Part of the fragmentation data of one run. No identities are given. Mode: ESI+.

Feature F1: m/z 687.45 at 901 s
523.330:999 524.452:314 302.161:249 463.246:246 544.294:232 668.332:102 401.204:96 315.301:94 426.364:87 669.404:79 516.339:74 412.272:70 464.281:54 545.350:54 562.309:48 505.434:42 281.100:37 543.676:36 605.359:35 453.409:34 561.417:33 303.317:31 551.233:30 417.318:27 454.336:22 299.122:22 655.190:22 616.034:22

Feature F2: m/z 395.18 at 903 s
377.141:999 298.123:589 280.075:225 262.071:186 311.331:32 359.437:27 357.198:14 234.218:12 358.273:10

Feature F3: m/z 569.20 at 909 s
511.557:999 430.919:95 497.275:83 510.883:61 369.179:55 498.140:44 560.023:32 504.285:30 551.233:23 341.295:23 513.302:20 352.222:16 559.374:15 509.294:15 541.496:13

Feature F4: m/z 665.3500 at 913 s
522.117:999 423.054:459 441.233:157 540.111:95 647.147:72 262.095:62 437.196:39 280.042:22 341.254:21 640.360:19 637.249:18 522.758:17 628.711:15 234.084:15 261.286:12 621.694:11

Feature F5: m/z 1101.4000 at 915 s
1057.337:999 1083.352:885 1056.378:629 1082.355:560 970.286:550 971.328:360 1013.376:354 969.302:328 988.250:302 926.159:291 717.387:212 1058.395:193 1039.307:174 1012.535:170 1084.394:164 968.518:144 987.234:142 699.360:119 952.084:103 1038.271:102 817.291:102 1011.803:87 1040.215:84 989.322:84 1064.353:80 700.543:72 924.946:70 1073.406:70

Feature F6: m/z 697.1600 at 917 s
553.997:999 423.035:907 262.019:302 441.298:208 649.275:146 234.091:112 506.179:98 678.735:91 572.204:72 677.883:55 679.593:41 524.271:38 571.515:36 341.218:34 440.653:32 633.587:25 665.594:23 564.321:21 268.856:19 324.867:19 660.216:18 258.908:18 661.715:16 293.225:16 556.929:15 280.022:15 600.617:14 418.345:14

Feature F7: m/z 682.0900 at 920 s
664.313:999 663.444:406 650.214:199 649.349:180 672.938:171 524.551:149 646.245:141 556.247:138 599.685:133 238.000:108 641.836:102 415.173:88 499.136:87 645.489:79 646.936:74 453.170:70 371.389:66 569.130:64 403.996:63 277.278:62 589.986:55 207.260:54 416.910:51 380.832:47 543.060:45 485.207:45 638.896:44 608.708:40

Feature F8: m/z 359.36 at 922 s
340.381:999 327.209:112 185.008:80 314.392:59 243.938:53 303.167:46 149.972:39 268.233:38 349.873:38 295.281:33 329.029:33 126.928:25 324.375:23 343.285:22 322.979:18 159.135:16 220.862:14 106.983:12 277.244:12 315.373:10

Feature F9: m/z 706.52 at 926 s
662.490:999 619.375:433 663.459:373 419.282:310 506.321:242 620.414:143 444.331:121 420.247:94 507.291:62 644.469:57 350.262:55 391.177:41 428.467:40 333.185:32 445.358:31 645.505:25 678.475:24 395.134:22 688.419:21 464.381:20 671.188:20 462.363:20 687.304:18 626.562:18 378.316:17 628.590:16 602.505:16 377.252:16

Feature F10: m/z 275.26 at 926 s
257.137:999 173.058:791 239.189:759 159.093:276 215.164:236 147.149:197 229.221:184 161.143:175 183.187:132 169.031:130 197.165:128 187.161:127 175.123:122 133.055:118 130.977:117 171.074:110 205.025:104 157.139:103 213.190:101 105.043:94 219.247:94 144.987:91 233.203:87 201.147:82 211.141:69 119.020:63 191.066:59 90.930:42

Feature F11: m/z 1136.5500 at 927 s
995.563:999 1009.597:378 996.702:275 935.492:178 1010.562:87 936.681:76 634.395:66 949.390:61 1118.670:59 648.318:55 1119.599:53 891.623:46 1104.493:42 507.434:42 977.550:42 511.260:40 1103.396:36 1091.304:34 525.399:33 905.601:25 1059.449:24 818.486:23 1023.825:23 950.563:21 979.653:17 879.540:15 768.340:14 640.381:13

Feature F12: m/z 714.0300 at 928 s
649.307:999 696.379:462 677.146:216 695.264:130 422.902:101 548.011:97 692.319:94 681.503:93 653.580:90 512.207:88 455.159:78 506.282:78 605.213:74 704.251:69 411.204:64 261.855:63 303.193:63 616.132:61 441.246:58 639.522:55 677.956:53 650.099:50 533.438:47 399.277:47 391.374:46 311.127:45 674.606:44 636.173:41

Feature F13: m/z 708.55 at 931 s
663.440:999 620.472:446 664.477:361 420.320:192 507.390:170 621.402:140 419.198:137 662.757:125 445.354:96 619.720:84 506.461:82 421.293:82 645.438:82 508.311:68 665.482:61 444.312:47 446.419:30 351.300:29 422.316:27 350.288:26 463.399:24 622.486:24 392.249:23 627.393:21 334.359:21 646.507:19 429.405:18 629.572:17

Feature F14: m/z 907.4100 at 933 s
778.315:999 575.189:827 889.322:721 760.275:547 597.196:433 863.353:402 732.302:379 716.247:334 779.463:333 545.245:308 569.344:224 890.404:190 761.248:150 446.119:143 576.305:140 864.424:136 598.304:113 553.250:111 845.322:102 733.336:99 717.383:83 688.444:74 557.224:74 428.191:57 416.136:55 570.518:52 531.132:47 734.474:45

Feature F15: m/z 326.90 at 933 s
250.869:999 221.046:832 233.063:728 309.156:710 270.088:617 177.011:532 182.863:462 259.311:430 197.081:408 291.320:358 223.062:306 299.359:295 191.126:291 279.052:273 196.220:272 279.690:266 143.018:253 273.323:213 129.895:200 97.134:199 294.091:175 256.888:162 320.815:145 157.163:136 310.294:129 229.103:119 128.009:108 295.267:96

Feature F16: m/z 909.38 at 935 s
779.328:999 890.373:942 761.253:633 576.202:607 864.344:590 575.233:452 717.348:390 780.368:352 598.186:350 733.357:329 891.390:316 570.330:240 762.296:234 546.165:229 545.232:217 597.224:207 577.288:203 865.336:200 599.275:162 778.339:158 846.388:134 734.377:125 718.264:113 716.330:108 569.347:99 760.326:96 447.195:94 446.164:92

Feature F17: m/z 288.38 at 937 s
116.948:999 173.110:767 131.028:473 87.919:97 184.200:51 175.115:43 114.993:28 91.030:27 218.216:26 132.938:12 104.930:10

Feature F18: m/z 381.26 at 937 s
284.089:999 363.245:264 200.087:101 266.112:91 364.144:79 115.945:78 169.059:54 166.104:51 150.973:38 135.016:32 265.305:30 186.027:29 297.994:23

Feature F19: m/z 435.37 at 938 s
337.267:999 403.302:936 417.285:583 338.210:399 401.323:191 306.231:156 404.260:140 418.382:84 402.683:79 319.205:58 405.311:43 389.377:40 339.158:33 385.158:28 320.286:24 425.912:19 369.354:10 307.243:10

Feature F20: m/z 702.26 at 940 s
684.214:999 666.277:546 648.310:191 581.410:22 563.411:18

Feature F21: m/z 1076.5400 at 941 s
1045.247:999 1058.734:824 685.448:536 1040.008:502 479.872:433 851.503:424 562.951:415 768.006:297 672.267:284 559.580:272 543.334:264 879.294:220 404.216:220 766.436:205 1045.899:204 415.426:192 969.862:188 912.631:186 521.945:184 653.065:172 1032.010:169 987.552:163 758.185:159 914.073:157 833.458:153 878.219:149 736.601:134 461.349:129

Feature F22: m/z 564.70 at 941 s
505.263:999 556.282:883 547.451:522 342.283:515 532.535:493 548.495:464 515.135:346 546.283:328 469.438:292 467.128:265 549.541:226 204.071:203 490.729:200 438.851:190 543.166:189 508.819:183 504.320:176 416.215:175 401.318:137 208.122:131 372.049:127 256.091:126 518.218:124 529.797:117 424.401:116 217.104:105 312.337:97 531.194:90

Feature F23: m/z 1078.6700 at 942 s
1047.526:999 687.352:850 1046.515:582 1060.428:512 685.506:480 1061.094:383 686.543:382 711.446:345 852.399:334 912.725:226 708.250:211 780.156:183 1045.541:181 550.498:178 713.008:178 1033.316:177 1028.376:159 766.386:158 994.807:155 835.234:153 853.037:134 769.317:133 1035.183:131 683.362:126 398.912:122 960.651:122 655.291:112 653.373:105

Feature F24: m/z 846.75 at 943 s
813.436:999 814.419:393 827.617:289 830.670:225 779.362:214 646.681:214 436.264:196 748.490:174 787.346:161 717.559:146 467.565:143 829.611:132 645.223:131 749.812:130 401.226:128 710.141:115 595.216:115 620.499:106 828.326:106 338.145:105 586.328:97 435.124:80 564.758:80 337.412:74 369.433:72 570.255:69 641.074:65 389.182:62

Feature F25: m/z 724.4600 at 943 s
403.233:999 524.357:910 621.466:840 603.386:600 575.492:482 362.293:467 622.470:250 334.397:226 525.476:191 404.252:184 506.277:177 706.209:173 604.469:106 576.524:102 421.419:96 523.626:75 690.797:65 559.481:53 360.354:47 507.297:47 679.450:47 335.380:44 375.444:40 482.400:36 526.342:35 379.272:33 696.677:33 662.621:32

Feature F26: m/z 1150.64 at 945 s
1009.586:999 1010.610:367 949.481:132 648.387:68 905.548:49 507.422:46 525.340:43 950.525:40 1132.446:36 991.639:28 1133.482:21 993.530:19 649.467:19 622.439:17 775.440:17 782.590:15 906.508:15 640.550:12 832.514:12 992.595:11 836.608:11 1037.548:10

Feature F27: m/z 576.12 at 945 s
511.497:999 497.485:125 430.941:60 369.173:46 513.381:21

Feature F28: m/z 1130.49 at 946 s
1000.475:999 999.867:552 1001.391:176 839.360:162 782.403:113 511.211:74 512.216:68 838.314:60 781.520:56 764.464:42 619.226:29 489.389:26 618.261:26 763.335:24 982.528:20 1111.448:19 490.449:19 840.395:18 783.406:16 369.076:13 632.322:12 754.563:11

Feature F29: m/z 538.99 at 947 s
506.147:999 520.404:731 361.714:708 530.021:466 419.287:463 441.197:401 223.142:290 424.154:269 220.963:268 248.279:256 318.274:234 352.313:224 521.353:181 464.664:177 522.271:174 162.943:174 502.531:165 315.321:144 397.315:125 336.076:114 162.048:114 378.954:110 466.513:106 440.159:105 184.197:94 478.485:81 495.149:74 369.005:65

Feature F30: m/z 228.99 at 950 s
151.003:999 105.010:310 130.045:122 108.088:72 186.927:71 160.999:28 141.948:24 150.075:24 113.019:21 137.029:14 72.066:12 76.958:12 82.927:11 199.247:10

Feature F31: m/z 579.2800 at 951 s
353.178:999 561.166:545 341.143:112 230.908:31 481.418:28 525.250:21 249.006:18 542.888:17 519.066:12 547.448:12 513.376:12 503.867:11 305.172:11 212.952:11

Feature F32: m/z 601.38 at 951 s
270.969:999 345.074:373 509.320:274 198.963:131 583.532:57 289.209:55 510.435:55 582.790:54 252.977:49 346.157:46 228.840:29 585.604:27 272.044:25 557.449:23 591.604:23 329.118:18 194.860:18 254.277:16 465.236:16 240.914:15 172.936:13 491.410:13 188.805:13 300.263:12 280.171:12 542.611:11 200.142:11 468.437:10

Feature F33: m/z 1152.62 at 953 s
1010.627:999 1011.603:298 1009.780:250 950.550:137 649.413:57 1133.546:47 906.604:47 648.429:42 951.500:38 992.676:35 949.514:32 1012.560:32 507.328:31 508.393:26 526.360:24 525.396:23 994.657:18 905.557:17 1134.616:15 650.462:15 623.492:14 861.397:14 1008.988:13 783.399:12 993.680:12 776.586:10

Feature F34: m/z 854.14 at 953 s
835.411:999 575.728:857 672.422:598 562.314:398 836.410:368 576.385:348 553.552:339 540.444:303 767.698:264 455.085:258 618.740:254 752.718:241 745.983:230 808.344:227 809.509:226 333.180:220 803.359:205 560.385:174 822.079:168 615.535:159 818.118:158 723.208:155 604.332:149 382.136:143 334.309:136 799.205:135 712.013:134 671.128:132

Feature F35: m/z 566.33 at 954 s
501.156:999 547.645:245 548.613:224 533.537:195 502.082:176 535.776:166 361.901:157 552.295:146 497.909:131 402.682:128 541.420:107 538.495:99 519.465:97 549.434:95 491.106:93 517.399:92 403.452:88 551.306:86 435.665:83 495.375:78 295.183:76 534.525:74 526.387:63 307.360:52 469.501:52 305.117:50 310.007:40 201.163:36

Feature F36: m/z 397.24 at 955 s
365.376:999 364.218:459 379.230:170 390.369:155 363.232:76 391.066:56 339.124:31 359.162:29 344.017:25 353.207:14 337.178:13 247.196:13 378.154:13 280.919:12 341.114:11

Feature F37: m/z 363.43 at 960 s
266.247:999 232.096:332 169.008:201 150.942:186 135.062:33 141.023:21

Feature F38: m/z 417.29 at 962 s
319.221:999 385.222:428 320.225:412 387.256:49 288.140:43 381.132:30 379.132:22 386.343:21 398.970:21 399.968:17 407.701:15 156.818:10

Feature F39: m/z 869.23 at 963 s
704.079:999 851.209:775 575.274:401 807.223:242 557.057:96 547.307:91 686.240:67 833.467:58 721.667:46 815.326:43 784.595:42 722.279:42 574.595:42 797.132:41 668.383:28 732.452:28 502.942:27 858.592:26 805.635:25 808.970:23 591.502:22 832.836:21 541.246:20 734.423:20 523.099:17 852.744:17 408.220:15 313.126:15

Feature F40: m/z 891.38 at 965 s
762.304:999 873.390:694 559.139:668 744.247:486 716.348:454 847.394:433 597.333:304 700.340:291 529.220:270 569.293:226 763.507:219 874.451:173 430.178:117 745.300:115 848.505:97 598.233:84 717.498:81 560.268:80 672.549:70 829.396:69 701.354:68 596.667:67 553.417:61 530.240:57 384.175:51 615.278:49 570.423:49 845.415:48

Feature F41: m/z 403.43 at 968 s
385.231:999 369.269:399 386.287:216 370.311:135 357.289:123 340.378:106 306.233:86 321.208:56 288.184:56 283.264:35 315.381:30 307.209:18 289.168:14 341.032:13 270.871:12

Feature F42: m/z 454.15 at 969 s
389.672:999 445.064:737 432.281:640 390.396:379 356.253:366 277.188:295 165.172:205 296.809:201 436.396:194 431.466:193 410.367:191 219.817:183 435.409:166 422.344:163 423.254:145 293.815:106 425.740:95 358.385:95 313.151:95 298.054:89 317.094:89 409.476:81 271.053:81 437.758:81 414.942:75 378.912:70 371.302:67 255.269:65

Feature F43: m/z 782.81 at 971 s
435.297:999 764.274:772 370.141:669 384.390:442 437.352:410 436.235:340 713.900:333 720.597:256 684.561:234 737.068:209 403.148:207 398.322:187 741.961:173 686.437:161 415.401:161 369.335:153 733.784:151 724.879:144 522.194:137 536.189:135 559.404:129 751.876:126 619.108:123 620.501:113 681.894:113 731.026:108 750.383:101 362.341:95

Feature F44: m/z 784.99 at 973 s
404.273:999 403.216:982 766.474:197 725.113:71 739.290:53 631.234:46 753.222:46 767.282:40 648.396:34 405.256:34 369.003:33 748.632:32 667.217:28 735.287:24 722.322:23 438.169:23 625.471:21 635.428:19 740.222:17 437.483:17 749.442:16 720.054:16 576.216:16 471.202:15 587.321:14 439.018:14 726.603:12 590.217:11

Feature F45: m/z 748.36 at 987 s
730.150:999 712.251:635 694.311:141 668.999:99 693.613:33 545.382:16 563.358:16 688.468:16 581.454:12 608.772:12 731.318:10

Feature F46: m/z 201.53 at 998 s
159.158:999 102.105:854 145.174:762 133.011:261 88.947:179 155.957:132 120.049:113 186.194:99 143.186:73

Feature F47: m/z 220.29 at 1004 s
205.088:999 141.912:402 203.084:251 92.001:181 204.154:168 218.088:139 128.014:68 206.097:56 193.121:50 217.054:39 191.105:37 143.043:33 114.980:28 179.032:20 178.125:19 192.197:15 202.105:12 210.944:11 104.063:10

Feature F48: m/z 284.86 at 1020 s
87.979:999 101.853:353 267.277:113 160.865:112 200.172:100 238.208:53 200.990:48 150.841:47 88.979:46 223.113:44 253.000:43 228.209:36 134.938:30 116.007:29 157.178:28 213.085:20 102.958:17 85.021:15 183.882:15 95.969:15 187.070:14 90.973:13 216.756:12

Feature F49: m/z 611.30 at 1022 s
567.360:999 537.330:262 565.350:232 538.349:191 551.342:61 579.413:46 593.268:34 493.520:17 568.407:16 494.459:16 535.551:13 549.259:12

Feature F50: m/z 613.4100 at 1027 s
568.421:999 569.401:283 538.432:278 539.360:258 566.347:253 567.581:197 537.593:56 552.380:52 540.289:50 580.397:43 565.580:31 594.266:31 494.405:23 495.454:22 551.578:16 550.304:14 581.267:12 553.358:11 536.383:11

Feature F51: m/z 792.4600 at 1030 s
581.371:999 549.288:914 582.355:250 550.444:220 680.434:81 492.289:51 325.156:31 681.589:27 532.449:18 760.310:14 686.376:13 396.139:12

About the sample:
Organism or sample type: Hyalidium penicilliforme
Acquired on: LTQ Advantage Max spectrometer
Study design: Cyanobacterial strains identified as Hyalidium penicilliforme were profiled by mass spectrometry, apparently for molecular networking.
Method: LTQ Advantage Max
Title: Cyanobacteria, Hyalidium penicilliforme
Accession: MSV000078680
